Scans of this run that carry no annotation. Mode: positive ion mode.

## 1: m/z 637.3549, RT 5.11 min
"mz","int"
"634.2986","1000"
"635.2938","898"
"633.2971","262"
"196.1324","235"
"575.3403","175"
"574.3464","163"
"325.2108","134"
"597.3232","130"
"157.0995","104"
"576.3479","101"
"168.1358","91"
"290.0518","90"
"560.3587","82"
"169.1359","81"
"296.1870","76"
"166.1205","72"
"559.3447","72"
"598.3259","70"
"297.1851","67"
"226.1001","62"
"150.0557","61"
"213.1634","60"
"154.0857","59"
"194.1165","59"
"367.2395","59"
"573.3618","59"
"113.0761","56"
"167.1258","56"

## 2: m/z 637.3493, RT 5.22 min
"mz","int"
"635.2941","1000"
"634.3008","926"
"633.2966","224"
"597.3250","163"
"598.3240","154"
"325.2096","148"
"574.3475","146"
"575.3380","130"
"576.3441","117"
"196.1324","91"
"537.3564","88"
"168.1393","88"
"166.1243","84"
"308.0569","83"
"254.0731","68"
"326.2157","66"
"363.1903","65"
"538.3707","64"
"596.3270","57"
"197.1373","57"
"559.3453","55"
"214.1344","51"
"560.3485","51"
"204.0923","50"
"290.0475","50"
"155.0867","48"
"362.1935","44"
"272.0807","42"

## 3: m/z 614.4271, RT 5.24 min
"mz","int"
"268.0683","1000"
"270.0650","317"
"196.1326","300"
"594.2896","275"
"595.2921","134"
"240.0726","132"
"269.0706","131"
"596.2859","125"
"271.0695","61"
"597.2836","52"
"267.0754","51"
"266.0692","50"
"381.1466","47"
"382.1549","43"
"242.0703","36"
"197.1370","32"
"241.0784","32"
"399.1642","23"
"344.2528","21"

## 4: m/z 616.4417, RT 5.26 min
"mz","int"
"270.0665","1000"
"614.3771","532"
"391.2543","373"
"596.2889","333"
"268.0688","332"
"597.2896","249"
"392.2547","191"
"242.0676","186"
"269.0749","177"
"196.1319","176"
"271.0654","151"
"401.2782","148"
"383.1512","134"
"389.2408","134"
"390.2481","118"
"197.1373","87"
"598.3865","78"
"402.2818","75"
"403.2891","73"
"599.3754","68"
"331.1716","67"
"613.3413","67"
"595.2883","63"
"240.0800","58"
"276.1367","57"
"599.3001","57"
"260.1163","56"
"345.0648","55"

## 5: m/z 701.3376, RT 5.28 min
"mz","int"
"290.1393","1000"
"164.1062","763"
"417.2360","428"
"291.1448","323"
"631.2978","273"
"633.3000","243"
"165.1109","155"
"634.3057","119"
"418.2364","117"
"632.3024","104"
"545.3437","95"
"263.1434","92"
"544.3389","88"
"304.0574","76"
"224.1711","75"
"560.3491","72"
"547.2426","70"
"562.7882","70"
"284.9560","69"
"266.0704","67"
"349.2212","67"
"262.1394","66"
"99.0411","63"
"215.1460","63"
"531.8090","63"
"639.3670","63"
"100.0436","62"
"150.0844","62"

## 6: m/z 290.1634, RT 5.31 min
"mz","int"
"164.1065","1000"
"99.0445","324"
"160.1324","209"
"273.2188","171"
"165.1128","120"
"288.2864","102"
"149.0815","80"
"274.2151","72"
"142.1235","71"
"143.1213","70"
"197.1552","65"
"268.0875","64"
"204.8201","63"
"239.1644","62"
"276.0901","62"
"213.0696","56"
"140.1035","55"
"248.9695","52"
"144.0990","50"
"211.1076","50"
"229.0780","50"
"98.0550","49"
"263.2029","49"
"144.0011","48"
"133.0811","46"
"166.1131","46"
"136.9681","45"
"134.9632","44"

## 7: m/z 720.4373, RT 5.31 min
"mz","int"
"245.0724","1000"
"432.2565","964"
"556.2563","781"
"431.2389","768"
"312.1213","756"
"663.9780","744"
"365.8893","720"
"343.1633","695"
"609.3104","647"
"199.0963","610"
"705.3854","610"
"585.2763","549"
"688.3442","549"
"313.1250","537"
"426.7466","537"
"422.1058","525"
"571.2649","525"
"463.2909","476"
"541.9524","464"
"500.2586","451"
"637.2747","451"
"499.1375","439"
"325.2192","427"
"515.1448","427"
"557.2658","378"
"634.3016","378"
"584.2802","366"
"470.2686","341"

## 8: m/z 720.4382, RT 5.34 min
"mz","int"
"312.1203","1000"
"431.2441","702"
"500.2691","671"
"622.3301","633"
"432.2402","538"
"307.1493","506"
"291.1667","462"
"470.2496","443"
"556.2546","436"
"313.1139","418"
"584.2698","418"
"322.1326","392"
"397.2085","386"
"556.3096","373"
"277.1853","361"
"448.0913","361"
"407.2017","355"
"571.2879","348"
"274.1093","342"
"502.3119","342"
"718.3128","323"
"177.1259","316"
"528.0923","316"
"264.1882","310"
"344.1611","310"
"273.1006","297"
"304.1512","291"
"343.1702","291"

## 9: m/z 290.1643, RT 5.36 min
"mz","int"
"164.1067","1000"
"99.0430","181"
"262.1432","70"
"165.1110","68"
"160.1310","43"
"273.2181","43"
"158.1210","41"
"140.1096","26"
"123.0799","22"
"106.0873","21"
"204.9706","21"
"166.1137","21"

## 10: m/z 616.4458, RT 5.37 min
"mz","int"
"391.2567","1000"
"403.2897","228"
"598.3804","222"
"270.0653","208"
"614.3780","193"
"392.2577","191"
"248.1250","176"
"447.2769","166"
"401.2770","161"
"389.2406","139"
"393.2616","74"
"404.2916","74"
"269.0673","73"
"446.2730","69"
"271.0668","68"
"318.2034","66"
"596.2861","66"
"242.0698","62"
"373.2381","58"
"504.8792","58"
"597.3020","58"
"383.1443","53"
"374.2453","52"
"163.0797","51"
"548.4005","51"
"198.1367","49"
"268.0668","49"
"574.1635","49"

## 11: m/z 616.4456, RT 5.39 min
"mz","int"
"391.2563","1000"
"403.2902","551"
"270.0675","410"
"392.2599","385"
"196.1311","357"
"269.0745","221"
"271.0727","210"
"318.2014","187"
"404.2880","157"
"268.0772","152"
"598.3787","152"
"613.3510","147"
"384.1501","145"
"599.3864","145"
"357.0206","143"
"248.1272","136"
"242.0727","127"
"447.2819","127"
"226.9644","120"
"434.8994","113"
"589.2586","113"
"367.1764","111"
"424.1804","108"
"600.4069","108"
"319.2039","106"
"349.2387","104"
"403.1638","104"
"119.0066","101"

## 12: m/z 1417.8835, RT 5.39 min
"mz","int"
"720.3754","1000"
"721.3771","470"
"722.3785","128"
"723.3766","64"
"721.4982","25"
"721.5891","23"
"439.0843","20"

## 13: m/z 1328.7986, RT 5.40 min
"mz","int"
"720.3787","1000"
"631.2961","931"
"633.2959","849"
"721.3821","387"
"632.2970","305"
"635.3064","265"
"722.3798","137"
"724.3724","92"
"1179.7401","79"
"387.2062","77"
"634.2986","76"
"1133.6989","73"
"226.9431","71"
"723.3701","69"
"732.2249","68"
"559.3314","66"
"311.1484","64"
"599.3882","64"
"865.8816","63"
"582.5679","58"
"636.2990","58"
"774.6963","58"
"835.8719","58"
"1321.7773","58"
"633.3787","51"

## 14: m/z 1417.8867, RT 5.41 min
"mz","int"
"720.3750","1000"
"721.3783","443"
"722.3772","149"
"723.3741","82"

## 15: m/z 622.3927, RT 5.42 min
"mz","int"
"620.3282","1000"
"355.1645","177"
"498.2222","98"
"356.1639","95"
"543.1288","73"
"202.0948","72"
"220.1716","71"
"433.9579","69"
"531.6790","69"
"373.1722","68"
"482.2423","68"
"273.1245","66"
"458.2241","66"
"483.2247","66"
"298.0762","65"
"314.1605","63"
"499.2301","63"
"189.0911","62"
"285.0795","62"
"265.1140","59"
"573.3491","59"
"340.2016","58"
"521.2542","58"
"548.2423","58"
"328.1284","56"
"501.2641","56"
"390.7975","55"
"403.2038","55"

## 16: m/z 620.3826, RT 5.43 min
"mz","int"
"355.1653","1000"
"288.1553","813"
"356.1694","690"
"482.2245","396"
"234.1162","390"
"498.2079","316"
"205.0819","311"
"388.2056","277"
"454.2330","277"
"567.3043","266"
"167.0529","254"
"244.1272","254"
"251.1404","254"
"271.1070","254"
"346.9037","237"
"175.1083","232"
"394.8443","232"
"493.0116","232"
"571.6495","232"
"291.1732","226"
"399.9738","226"
"267.1168","220"
"366.2315","220"
"470.8726","220"
"516.7940","220"
"134.0952","215"
"420.2389","215"
"220.1776","209"

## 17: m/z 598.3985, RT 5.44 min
"mz","int"
"244.1330","1000"
"355.2205","276"
"245.1362","182"
"319.2032","167"
"156.0984","128"
"220.1703","127"
"134.0951","118"
"248.1628","110"
"356.2260","106"
"446.3052","104"
"274.1061","82"
"192.1078","80"
"201.1116","78"
"319.2532","67"
"497.0939","66"
"498.2393","66"
"377.2359","62"
"128.1114","61"
"596.0219","61"
"117.0544","58"
"221.1856","58"
"131.0834","57"
"162.0981","57"
"262.1512","56"
"360.1976","56"
"229.1119","54"
"429.0760","54"
"436.8440","52"

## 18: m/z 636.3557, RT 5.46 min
"mz","int"
"633.2938","1000"
"634.2995","870"
"575.3339","311"
"235.1430","150"
"168.1362","146"
"196.1344","138"
"154.0867","126"
"597.3320","124"
"202.1006","113"
"573.3364","102"
"363.1813","101"
"272.0877","98"
"576.3400","96"
"325.2095","94"
"204.0954","91"
"595.3181","88"
"252.0762","83"
"129.1074","78"
"165.0886","76"
"308.0597","74"
"212.1233","73"
"431.8342","73"
"166.1235","71"
"250.1060","71"
"254.0728","71"
"326.2101","71"
"376.6674","71"
"388.2410","71"

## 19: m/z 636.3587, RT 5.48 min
"mz","int"
"633.2986","1000"
"634.2990","467"
"419.2200","138"
"325.2149","130"
"196.1314","117"
"597.3265","107"
"632.3109","97"
"577.3356","91"
"226.9527","90"
"575.3467","62"
"508.2842","61"
"574.3398","61"
"595.3313","59"
"219.1190","58"
"202.1064","57"
"537.3572","57"
"273.9218","56"
"255.2094","55"
"252.0762","54"
"362.1949","54"
"546.8879","51"
"308.0704","50"
"166.1210","49"
"310.0652","49"
"109.1011","48"
"393.1659","48"
"181.1344","47"
"476.8553","47"

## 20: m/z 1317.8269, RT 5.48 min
"mz","int"
"620.3301","1000"
"720.3745","852"
"621.3371","340"
"721.3756","274"
"622.3320","111"
"261.1310","74"
"620.4387","71"
"344.7058","67"
"580.1122","67"
"633.2919","66"
"1296.5927","66"
"622.1984","64"
"725.3817","64"
"355.1660","62"
"808.4058","62"
"718.9110","61"
"722.3689","59"
"723.3669","54"

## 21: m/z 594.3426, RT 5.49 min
"mz","int"
"244.1320","1000"
"355.2249","296"
"220.1696","113"
"134.0958","106"
"245.1358","86"
"262.1429","66"
"566.6888","66"
"214.1340","59"
"455.3028","56"
"319.9223","54"
"349.2392","53"
"152.0679","50"
"230.1115","49"
"293.1457","48"
"388.8806","47"
"173.0971","46"
"237.1467","46"
"545.7855","46"
"354.8698","45"
"235.9041","43"
"121.1065","42"
"132.0843","42"
"326.1728","42"
"567.9164","42"
"316.1888","40"
"356.2248","39"
"392.0303","39"
"119.0697","38"

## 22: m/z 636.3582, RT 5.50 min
"mz","int"
"633.2980","1000"
"634.3035","300"
"595.3164","107"
"597.3239","97"
"154.0892","95"
"634.3847","95"
"573.3327","88"
"438.2179","86"
"537.3698","85"
"575.3497","84"
"157.1027","77"
"434.2735","73"
"409.2686","70"
"166.1316","69"
"617.3679","69"
"619.3423","68"
"168.1402","65"
"202.0984","65"
"349.8568","65"
"153.0362","64"
"205.1049","64"
"150.0490","62"
"321.0872","61"
"350.8960","61"
"532.2946","61"
"308.0665","60"
"163.1358","58"
"230.0993","57"

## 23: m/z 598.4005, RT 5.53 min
"mz","int"
"244.1331","1000"
"355.2233","374"
"245.1375","133"
"356.2297","76"
"134.0982","62"
"596.3310","57"
"509.3039","28"
"262.1441","27"
"266.1803","26"
"229.1130","24"
"267.1758","24"
"220.1673","23"

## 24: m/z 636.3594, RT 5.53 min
"mz","int"
"633.2993","1000"
"634.3024","944"
"168.1366","483"
"576.3355","343"
"108.0891","331"
"595.3229","320"
"397.2525","315"
"196.1337","281"
"325.2155","281"
"303.1658","258"
"133.0649","253"
"320.9411","230"
"482.2285","230"
"145.0657","225"
"574.2318","213"
"631.4254","213"
"285.1034","208"
"298.9293","208"
"539.3702","208"
"270.0950","202"
"308.0536","202"
"394.1056","202"
"429.2166","202"
"634.4392","202"
"248.1035","197"
"363.1781","191"
"634.3668","191"
"573.3461","157"

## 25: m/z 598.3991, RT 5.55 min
"mz","int"
"244.1341","1000"
"355.2215","490"
"596.3327","157"
"245.1356","144"
"509.3048","76"
"134.0950","73"
"266.1736","61"
"356.2253","52"
"348.1987","50"
"262.1465","49"
"132.0806","42"
"244.0858","39"
"122.8406","38"
"502.9191","37"
"274.1294","37"
"242.9895","36"
"486.9904","34"
"511.3111","34"
"535.3339","33"
"506.8764","32"
"110.1053","32"
"229.1224","32"
"326.9511","32"
"355.1511","32"
"437.2937","32"
"182.9064","31"
"319.2144","31"
"543.1620","31"

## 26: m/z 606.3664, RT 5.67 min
"mz","int"
"296.2242","1000"
"341.1453","712"
"269.0905","692"
"285.0875","413"
"288.1511","393"
"266.0715","383"
"592.2945","299"
"342.1497","269"
"489.8748","254"
"224.9124","249"
"294.1553","249"
"362.9408","249"
"146.0739","239"
"126.9434","224"
"189.0966","224"
"322.1361","224"
"119.0869","214"
"175.0713","214"
"207.9444","214"
"327.1234","214"
"490.2580","214"
"286.0850","204"
"603.2845","204"
"604.2830","204"
"217.1114","199"
"357.1533","189"
"427.1731","189"
"192.0972","184"

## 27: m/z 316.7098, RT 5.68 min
"mz","int"
"226.0719","1000"
"308.1779","875"
"307.6854","831"
"315.1459","723"
"112.0060","679"
"197.1150","607"
"207.1029","607"
"315.0934","581"
"249.0507","554"
"211.1333","545"
"204.1117","527"
"250.9291","518"
"191.9285","500"
"150.0255","473"
"149.0545","438"
"315.1753","438"
"225.2289","429"
"151.9990","411"
"263.1799","402"
"268.1392","402"
"289.0919","402"
"246.1854","384"
"251.1656","384"
"275.2405","384"
"309.0074","384"
"179.1470","366"
"264.1905","366"
"203.0380","357"

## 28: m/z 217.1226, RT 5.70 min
"mz","int"
"141.0905","1000"
"195.1093","950"
"141.9522","850"
"133.0992","750"
"187.2186","700"
"133.9616","650"
"102.0859","600"
"178.9474","583"
"215.0907","467"

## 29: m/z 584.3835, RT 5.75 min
"mz","int"
"220.1686","1000"
"495.2869","656"
"467.2912","590"
"248.1616","398"
"221.1729","339"
"485.2973","338"
"468.2881","254"
"266.1757","231"
"121.1023","230"
"238.1777","221"
"496.2857","214"
"192.1694","178"
"366.2249","175"
"355.2232","164"
"146.0611","163"
"557.3425","158"
"267.1824","147"
"556.3376","147"
"192.1051","136"
"120.0833","128"
"126.0906","126"
"147.1124","120"
"349.2223","113"
"567.3205","113"
"309.2128","101"
"566.3258","101"
"249.1690","97"
"582.2749","91"

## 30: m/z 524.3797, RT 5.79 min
"mz","int"
"521.3494","1000"
"382.2333","720"
"507.3177","676"
"506.3253","664"
"522.3546","498"
"383.2386","206"
"167.9567","202"
"450.1319","198"
"477.1715","198"
"476.8759","194"
"211.1157","174"
"212.1579","170"
"295.2550","170"
"434.1298","170"
"153.0901","166"
"287.2640","166"
"182.1555","162"
"522.4071","162"
"221.0581","158"
"277.1187","158"
"418.1888","158"
"452.3300","158"
"454.5081","158"
"522.3044","158"
"199.0368","154"
"450.2947","150"
"482.9968","150"
"158.9636","146"

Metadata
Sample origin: Cyanobacteria
Acquired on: maXis
Preparation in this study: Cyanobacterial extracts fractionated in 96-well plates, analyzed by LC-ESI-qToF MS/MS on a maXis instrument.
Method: LC-ESI-qToF MS/MS, maXis
Project: Cyanobacteria
